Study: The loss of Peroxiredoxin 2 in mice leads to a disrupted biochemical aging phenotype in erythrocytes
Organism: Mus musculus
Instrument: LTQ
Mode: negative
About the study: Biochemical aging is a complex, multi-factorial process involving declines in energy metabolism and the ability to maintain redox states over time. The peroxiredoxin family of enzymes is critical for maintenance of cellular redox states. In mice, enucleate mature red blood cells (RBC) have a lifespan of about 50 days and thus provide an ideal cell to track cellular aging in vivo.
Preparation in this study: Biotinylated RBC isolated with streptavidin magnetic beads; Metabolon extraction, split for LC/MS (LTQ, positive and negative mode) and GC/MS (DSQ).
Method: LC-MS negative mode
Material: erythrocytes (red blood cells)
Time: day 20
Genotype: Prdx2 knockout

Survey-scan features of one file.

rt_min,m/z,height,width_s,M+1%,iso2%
0.61,603.7,1.4e4,2,-,-
0.61,387.0,9.5e3,3,-,-
0.61,701.5,7.9e3,2,-,-
0.61,366.8,7.0e3,2,-,-
0.61,175.0,5.5e3,4,-,-
0.61,500.7,3.7e3,3,-,-
0.61,552.6,3.3e3,2,-,-
0.61,799.1,3.3e3,1,-,-
0.61,529.9,3.2e3,3,-,-
0.61,729.6,2.8e3,2,-,-
0.61,253.4,2.6e3,3,-,-
0.61,412.7,2.1e3,2,-,-
0.62,334.0,5.9e3,3,-,-
0.62,243.1,4.8e3,5,-,-
0.62,357.0,4.6e3,3,-,-
0.62,742.0,3.5e3,2,-,-
0.62,522.7,2.1e3,2,-,-
0.62,404.0,1.9e3,5,-,-
0.63,662.7,8.3e3,2,-,-
0.63,282.2,7.8e3,2,-,-
0.63,806.1,5.4e3,2,-,-
0.63,452.8,2.3e3,2,-,-
0.63,550.1,2.2e3,3,-,-
0.63,356.1,2.1e3,3,-,-
0.63,323.0,1.8e3,4,-,-
0.63,664.6,1.5e3,2,53,-
0.64,244.0,1.2e4,2,-,-
0.64,445.0,7.4e3,2,-,-
0.64,257.9,5.9e3,2,-,-
0.64,662.0,5.5e3,2,-,-
0.64,206.3,4.1e3,2,-,-
0.64,232.0,3.8e3,2,-,-
0.64,760.7,3.2e3,2,-,-
0.64,237.0,2.2e3,2,-,-
0.64,263.0,1.9e3,2,-,-
0.64,336.0,1.6e3,2,-,-
0.64,224.1,1.5e3,3,-,-
0.64,344.9,1.4e3,2,-,-
0.64,245.9,1.4e3,2,-,-
0.64,341.8,7.6e3,2,-,-
